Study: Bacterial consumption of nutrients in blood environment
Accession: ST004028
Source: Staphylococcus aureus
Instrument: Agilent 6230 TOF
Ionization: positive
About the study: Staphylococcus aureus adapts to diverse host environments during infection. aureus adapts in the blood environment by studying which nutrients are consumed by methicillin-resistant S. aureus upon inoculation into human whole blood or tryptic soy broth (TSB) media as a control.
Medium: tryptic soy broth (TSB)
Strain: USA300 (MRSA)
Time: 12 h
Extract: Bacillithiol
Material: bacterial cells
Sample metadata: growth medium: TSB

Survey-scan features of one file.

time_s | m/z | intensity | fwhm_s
362 | 134.080 | 2.6e4 | 6
362 | 265.019 | 6.1e3 | 5
363 | 263.104 | 2.1e4 | 9
363 | 331.009 | 9.9e3 | 6
363 | 263.192 | 9.4e3 | 9
363 | 310.207 | 9.2e3 | 60
363 | 214.144 | 7.4e3 | 6
363 | 520.351 | 6.2e3 | 58
364 | 455.118 | 3.1e4 | 5
364 | 243.165 | 2.9e4 | 5
364 | 204.153 | 1.7e4 | 4
364 | 384.082 | 1.6e4 | 4
364 | 91.058 | 1.4e4 | 13
364 | 452.068 | 1.3e4 | 4
364 | 125.069 | 1.1e4 | 7
364 | 254.036 | 1.0e4 | 6
364 | 316.099 | 1.0e4 | 4
364 | 281.172 | 9.3e3 | 5
364 | 268.142 | 7.8e3 | 8
364 | 250.187 | 7.4e3 | 7
365 | 194.122 | 4.7e4 | 4
365 | 158.155 | 4.4e4 | 8
365 | 341.038 | 4.3e4 | 5
365 | 216.201 | 4.2e4 | 4
365 | 155.156 | 2.6e4 | 7
365 | 143.083 | 2.4e4 | 8
365 | 172.129 | 2.4e4 | 4
365 | 87.092 | 2.4e4 | 40
365 | 183.165 | 2.4e4 | 5
365 | 603.346 | 2.0e4 | 5
365 | 200.124 | 1.8e4 | 5
365 | 409.025 | 1.7e4 | 4
365 | 258.117 | 1.5e4 | 5
365 | 229.148 | 1.5e4 | 8
365 | 266.083 | 1.3e4 | 12
365 | 158.121 | 1.3e4 | 6
365 | 227.133 | 1.2e4 | 6
365 | 426.220 | 9.9e3 | 6
365 | 196.134 | 9.5e3 | 6
365 | 344.243 | 8.5e3 | 4
365 | 482.280 | 7.7e3 | 36
365 | 250.095 | 7.1e3 | 4
365 | 201.132 | 7.1e3 | 5
365 | 87.055 | 6.0e3 | 4
366 | 111.090 | 4.3e4 | 4
366 | 137.108 | 3.1e4 | 5
366 | 99.091 | 2.4e4 | 6
366 | 129.106 | 2.3e4 | 5
366 | 73.076 | 2.2e4 | 5
366 | 83.059 | 1.6e4 | 76
366 | 289.208 | 1.2e4 | 5
366 | 114.092 | 1.0e4 | 5
367 | 129.067 | 3.9e4 | 5
367 | 111.054 | 3.7e4 | 5
367 | 86.096 | 1.8e4 | 5
367 | 120.103 | 9.5e3 | 11
367 | 395.947 | 7.5e3 | 18
368 | 337.988 | 4.7e4 | 17
368 | 132.103 | 4.6e4 | 9
368 | 405.976 | 4.3e4 | 17
368 | 202.011 | 3.0e4 | 16
368 | 192.065 | 2.5e4 | 16
368 | 541.949 | 2.4e4 | 22
368 | 381.031 | 2.1e4 | 11
368 | 313.043 | 1.9e4 | 12
368 | 517.005 | 1.8e4 | 14
368 | 449.018 | 1.8e4 | 14
368 | 233.093 | 1.5e4 | 17
368 | 165.110 | 1.5e4 | 85
368 | 584.991 | 1.5e4 | 14
368 | 216.077 | 1.4e4 | 13
368 | 652.977 | 1.2e4 | 16
368 | 243.039 | 1.1e4 | 16
368 | 720.963 | 1.1e4 | 16
368 | 108.079 | 1.1e4 | 17
368 | 560.046 | 8.2e3 | 9
368 | 856.936 | 7.9e3 | 17
368 | 463.934 | 7.5e3 | 20
368 | 531.920 | 7.0e3 | 21
368 | 327.958 | 6.8e3 | 19
368 | 228.142 | 6.7e3 | 69
368 | 696.019 | 6.6e3 | 10
368 | 189.065 | 6.5e3 | 20
368 | 764.004 | 6.2e3 | 13
369 | 473.963 | 3.0e4 | 21
369 | 245.055 | 7.0e3 | 10
369 | 992.908 | 6.8e3 | 17
369 | 369.255 | 6.7e3 | 12
369 | 311.027 | 6.4e3 | 12
369 | 330.272 | 6.3e3 | 6
370 | 788.950 | 8.9e3 | 17
370 | 260.054 | 6.9e3 | 17
371 | 609.936 | 1.9e4 | 22
371 | 677.922 | 1.6e4 | 23
371 | 924.923 | 7.5e3 | 17
372 | 667.894 | 5.8e3 | 25
373 | 284.999 | 1.4e4 | 94
373 | 813.895 | 1.2e4 | 25
373 | 194.118 | 6.7e3 | 8
374 | 881.882 | 1.1e4 | 24
374 | 949.868 | 9.1e3 | 25
374 | 599.907 | 6.4e3 | 24
375 | 199.995 | 4.7e4 | 122
375 | 217.011 | 3.0e4 | 122
375 | 745.909 | 1.4e4 | 23
375 | 1017.854 | 8.1e3 | 23
375 | 735.880 | 5.7e3 | 24
378 | 1085.840 | 6.6e3 | 25
381 | 60.059 | 2.5e4 | 24
381 | 369.255 | 7.6e3 | 8
381 | 143.067 | 7.1e3 | 51
383 | 97.012 | 8.8e3 | 9
383 | 125.105 | 7.0e3 | 111
387 | 94.065 | 7.3e3 | 18
387 | 235.137 | 6.1e3 | 11
388 | 251.143 | 2.2e4 | 13
388 | 261.089 | 1.3e4 | 18
389 | 234.127 | 3.3e4 | 13
389 | 194.106 | 1.7e4 | 7
389 | 126.127 | 7.0e3 | 41
390 | 399.253 | 6.3e3 | 48
392 | 519.744 | 7.0e3 | 11
394 | 397.229 | 6.4e3 | 45
395 | 717.475 | 6.5e3 | 17
396 | 771.489 | 2.1e4 | 18
396 | 1042.798 | 1.3e4 | 53
397 | 680.501 | 7.8e3 | 17
398 | 679.513 | 1.2e4 | 17
399 | 770.853 | 2.6e4 | 54
399 | 267.984 | 2.3e4 | 93
399 | 974.812 | 1.5e4 | 51
399 | 464.231 | 1.4e4 | 19
399 | 760.825 | 1.1e4 | 57
399 | 973.441 | 6.0e3 | 21
400 | 634.881 | 3.4e4 | 59
400 | 532.217 | 2.7e4 | 18
400 | 430.240 | 2.7e4 | 23
400 | 838.839 | 2.2e4 | 56
400 | 600.208 | 1.0e4 | 17
400 | 770.159 | 6.7e3 | 68
400 | 413.329 | 5.8e3 | 34
401 | 566.211 | 2.0e4 | 16
401 | 905.456 | 1.6e4 | 18
401 | 575.418 | 6.6e3 | 147
402 | 566.894 | 4.0e4 | 62
402 | 906.826 | 1.8e4 | 52
402 | 258.039 | 1.7e4 | 136
402 | 160.101 | 1.7e4 | 18
402 | 335.972 | 1.6e4 | 86
402 | 692.838 | 1.3e4 | 86
402 | 396.244 | 1.0e4 | 20
402 | 896.797 | 1.0e4 | 53
402 | 1178.770 | 8.8e3 | 52
402 | 1168.742 | 7.3e3 | 51
403 | 713.094 | 1.3e4 | 73
403 | 1110.784 | 1.1e4 | 51
404 | 352.987 | 1.1e4 | 96
404 | 1100.756 | 8.8e3 | 52
404 | 260.169 | 6.0e3 | 140
405 | 420.892 | 1.4e4 | 127
405 | 556.865 | 1.4e4 | 89
405 | 1032.769 | 8.9e3 | 53
406 | 417.047 | 2.5e4 | 59
406 | 413.320 | 6.8e3 | 11
407 | 702.867 | 2.7e4 | 32
407 | 241.023 | 1.5e4 | 132
407 | 828.811 | 1.2e4 | 56
408 | 473.110 | 1.2e4 | 56
408 | 113.107 | 6.9e3 | 143
409 | 415.050 | 4.0e4 | 58
410 | 619.431 | 1.1e4 | 17
410 | 452.197 | 6.6e3 | 10
411 | 76.039 | 6.8e3 | 22
414 | 488.879 | 1.5e4 | 103
415 | 360.985 | 1.5e4 | 61
415 | 928.635 | 6.6e3 | 45
417 | 256.139 | 7.0e3 | 37
417 | 413.329 | 6.8e3 | 52
418 | 471.112 | 1.7e4 | 59
419 | 97.012 | 1.3e4 | 21
419 | 964.783 | 1.0e4 | 52
419 | 416.052 | 8.5e3 | 54
420 | 97.004 | 1.3e4 | 6
420 | 97.021 | 1.1e4 | 6
421 | 237.128 | 6.9e3 | 34
423 | 358.987 | 2.3e4 | 60
423 | 624.852 | 1.3e4 | 86
424 | 174.036 | 1.0e4 | 135
424 | 101.079 | 9.5e3 | 16
424 | 256.141 | 7.4e3 | 22
425 | 352.905 | 1.4e4 | 133
426 | 217.117 | 1.6e4 | 41
426 | 72.081 | 8.4e3 | 125
426 | 399.253 | 6.3e3 | 24
428 | 284.917 | 9.3e3 | 135
428 | 185.167 | 7.2e3 | 57
430 | 523.230 | 1.0e4 | 12
436 | 183.091 | 6.7e3 | 8
437 | 956.670 | 6.4e3 | 60
438 | 275.054 | 6.7e3 | 109
440 | 218.925 | 6.3e3 | 135
440 | 771.919 | 6.2e3 | 14
441 | 296.016 | 4.6e4 | 11
441 | 201.066 | 3.8e4 | 11
441 | 174.116 | 3.2e4 | 13
441 | 228.027 | 2.7e4 | 11
441 | 218.081 | 2.0e4 | 12
441 | 364.003 | 1.8e4 | 13
441 | 298.148 | 1.7e4 | 11
441 | 431.991 | 1.6e4 | 12
441 | 220.112 | 9.8e3 | 35
441 | 567.963 | 9.2e3 | 15
441 | 297.082 | 7.9e3 | 5
441 | 635.948 | 7.8e3 | 15
441 | 269.054 | 6.8e3 | 14
441 | 322.191 | 6.3e3 | 74
442 | 419.051 | 2.5e4 | 68
442 | 274.034 | 1.8e4 | 11
442 | 216.928 | 1.8e4 | 137
442 | 499.977 | 1.2e4 | 12
442 | 259.110 | 1.0e4 | 12
442 | 242.095 | 9.8e3 | 8
442 | 420.121 | 8.4e3 | 11
442 | 488.108 | 6.3e3 | 11
442 | 556.094 | 6.2e3 | 12
446 | 690.998 | 5.8e3 | 60
447 | 351.064 | 3.0e4 | 66
448 | 230.148 | 4.6e4 | 46
450 | 487.039 | 1.4e4 | 65
452 | 517.254 | 1.4e4 | 150
452 | 133.065 | 1.1e4 | 10
452 | 177.029 | 6.1e3 | 14
454 | 133.007 | 8.4e3 | 133
454 | 256.172 | 5.9e3 | 14
455 | 150.024 | 7.0e3 | 137
456 | 305.165 | 1.8e4 | 166
456 | 623.012 | 7.5e3 | 64
457 | 440.220 | 1.3e4 | 148
459 | 167.096 | 1.5e4 | 82
459 | 349.191 | 1.4e4 | 148
459 | 143.081 | 1.4e4 | 19
459 | 329.292 | 7.1e3 | 39
461 | 369.256 | 9.0e3 | 8
461 | 322.191 | 6.0e3 | 21
462 | 203.188 | 1.9e4 | 63
462 | 555.025 | 9.2e3 | 65
462 | 558.862 | 6.4e3 | 20
463 | 165.067 | 1.6e4 | 15
463 | 208.071 | 6.1e3 | 61
463 | 206.082 | 6.1e3 | 15
469 | 327.022 | 1.2e4 | 16
469 | 395.010 | 8.7e3 | 15
470 | 191.048 | 3.4e4 | 21
470 | 259.035 | 1.4e4 | 17
470 | 252.143 | 6.8e3 | 36
470 | 232.074 | 6.3e3 | 17
470 | 462.997 | 6.1e3 | 15
471 | 130.054 | 6.1e3 | 15
471 | 451.130 | 5.9e3 | 14
471 | 249.090 | 5.7e3 | 14
474 | 90.092 | 3.3e4 | 79
476 | 370.059 | 8.4e3 | 20
477 | 348.079 | 1.2e4 | 21
477 | 392.044 | 7.7e3 | 17
479 | 524.382 | 5.8e3 | 43
480 | 465.259 | 6.7e3 | 125
482 | 157.099 | 1.4e4 | 20
482 | 220.108 | 8.6e3 | 18
484 | 179.094 | 5.0e4 | 31
484 | 220.074 | 9.3e3 | 19
485 | 108.042 | 3.3e4 | 141
485 | 198.099 | 2.9e4 | 13
485 | 430.168 | 1.1e4 | 69
485 | 83.049 | 7.6e3 | 23
486 | 70.066 | 3.8e4 | 88
486 | 1001.370 | 1.0e4 | 146
486 | 538.402 | 8.0e3 | 49
486 | 473.351 | 7.2e3 | 146
487 | 261.131 | 2.8e4 | 70
487 | 369.251 | 1.2e4 | 54
487 | 82.945 | 9.0e3 | 69
487 | 385.164 | 7.9e3 | 146
487 | 409.024 | 7.4e3 | 35
487 | 403.209 | 5.9e3 | 108
488 | 371.125 | 2.0e4 | 77
488 | 104.107 | 1.9e4 | 78
488 | 151.085 | 1.6e4 | 70
488 | 341.119 | 1.4e4 | 77
488 | 210.109 | 1.1e4 | 7
488 | 389.141 | 9.0e3 | 34
488 | 444.343 | 7.4e3 | 150
488 | 477.010 | 6.0e3 | 56
488 | 318.242 | 5.7e3 | 41
489 | 537.400 | 2.0e4 | 54
489 | 412.152 | 1.4e4 | 82
489 | 447.179 | 7.7e3 | 61
490 | 127.074 | 1.8e4 | 135
490 | 246.212 | 8.6e3 | 45
490 | 262.098 | 7.2e3 | 58
490 | 356.291 | 6.0e3 | 64
491 | 226.086 | 2.7e4 | 24
491 | 312.118 | 7.5e3 | 96
491 | 206.075 | 7.0e3 | 37
492 | 169.091 | 2.9e4 | 124
492 | 262.186 | 1.9e4 | 166
492 | 163.004 | 1.2e4 | 50
492 | 121.975 | 9.2e3 | 76
492 | 413.329 | 8.1e3 | 59
492 | 1002.374 | 6.5e3 | 148
492 | 250.186 | 6.3e3 | 62
492 | 151.130 | 5.8e3 | 42
492 | 769.306 | 5.8e3 | 70
492 | 726.464 | 5.7e3 | 54
493 | 173.077 | 2.4e4 | 17
493 | 198.102 | 2.3e4 | 6
493 | 168.103 | 1.1e4 | 154
493 | 341.270 | 8.8e3 | 134
493 | 587.554 | 8.3e3 | 111
493 | 322.197 | 6.5e3 | 10
493 | 497.228 | 6.1e3 | 51
493 | 372.130 | 5.7e3 | 69
494 | 124.075 | 4.4e4 | 135
494 | 125.060 | 2.8e4 | 138
494 | 559.523 | 2.6e4 | 144
494 | 110.058 | 2.2e4 | 138
494 | 355.289 | 2.1e4 | 142
494 | 165.102 | 1.6e4 | 28
494 | 429.169 | 1.1e4 | 71
495 | 457.356 | 7.1e3 | 130
495 | 436.217 | 6.8e3 | 65
495 | 431.176 | 6.7e3 | 46
495 | 273.173 | 6.0e3 | 73
496 | 111.043 | 1.8e4 | 129
496 | 182.118 | 1.7e4 | 91
496 | 421.241 | 1.1e4 | 117
496 | 507.225 | 1.0e4 | 94
496 | 397.226 | 6.5e3 | 98
496 | 562.246 | 6.5e3 | 128
496 | 685.437 | 5.8e3 | 72
497 | 283.077 | 4.0e4 | 71
497 | 152.071 | 3.7e4 | 132
497 | 399.315 | 3.5e4 | 163
497 | 141.089 | 2.9e4 | 124
497 | 147.075 | 2.3e4 | 38
497 | 406.336 | 1.9e4 | 72
497 | 217.111 | 1.9e4 | 72
497 | 767.158 | 1.7e4 | 175
497 | 180.020 | 1.6e4 | 78
497 | 210.113 | 1.1e4 | 4
497 | 543.158 | 1.0e4 | 34
497 | 196.101 | 8.7e3 | 130
497 | 341.036 | 8.1e3 | 37
498 | 114.092 | 6.9e3 | 29
498 | 182.018 | 5.8e3 | 51
499 | 369.256 | 1.3e4 | 36
499 | 490.222 | 1.3e4 | 94
499 | 265.184 | 6.9e3 | 91
499 | 370.229 | 6.3e3 | 127
500 | 768.161 | 7.3e3 | 96
500 | 264.114 | 6.2e3 | 65
500 | 107.047 | 5.8e3 | 113
501 | 302.122 | 3.3e4 | 87
501 | 166.090 | 2.3e4 | 37
501 | 324.103 | 2.0e4 | 79
501 | 165.095 | 1.5e4 | 5
501 | 89.062 | 9.2e3 | 33
501 | 497.244 | 6.4e3 | 5
502 | 102.091 | 3.9e4 | 158
502 | 256.053 | 1.2e4 | 59
502 | 158.157 | 1.0e4 | 67
502 | 210.118 | 9.6e3 | 4
502 | 254.118 | 9.4e3 | 24
502 | 188.206 | 8.7e3 | 58
503 | 319.138 | 2.7e4 | 86
503 | 194.123 | 2.1e4 | 38
503 | 189.127 | 1.6e4 | 29
503 | 499.197 | 1.0e4 | 37
503 | 144.985 | 9.2e3 | 52
503 | 238.126 | 6.3e3 | 16
503 | 86.097 | 5.8e3 | 46
504 | 88.076 | 2.6e4 | 71
504 | 85.079 | 2.2e4 | 32
504 | 769.156 | 1.6e4 | 175
504 | 711.096 | 1.5e4 | 95
504 | 266.164 | 7.1e3 | 132
504 | 116.109 | 7.0e3 | 52
504 | 87.057 | 6.9e3 | 45
504 | 454.220 | 5.8e3 | 140
505 | 129.104 | 1.4e4 | 69
505 | 165.104 | 1.3e4 | 5
505 | 198.123 | 1.2e4 | 6
505 | 521.178 | 1.0e4 | 37
505 | 257.174 | 6.8e3 | 11
507 | 194.127 | 1.9e4 | 18
507 | 242.934 | 1.1e4 | 24
507 | 652.408 | 5.7e3 | 15
508 | 150.131 | 3.7e4 | 55
508 | 405.117 | 3.0e4 | 23
508 | 447.157 | 9.2e3 | 21
508 | 189.063 | 7.7e3 | 44
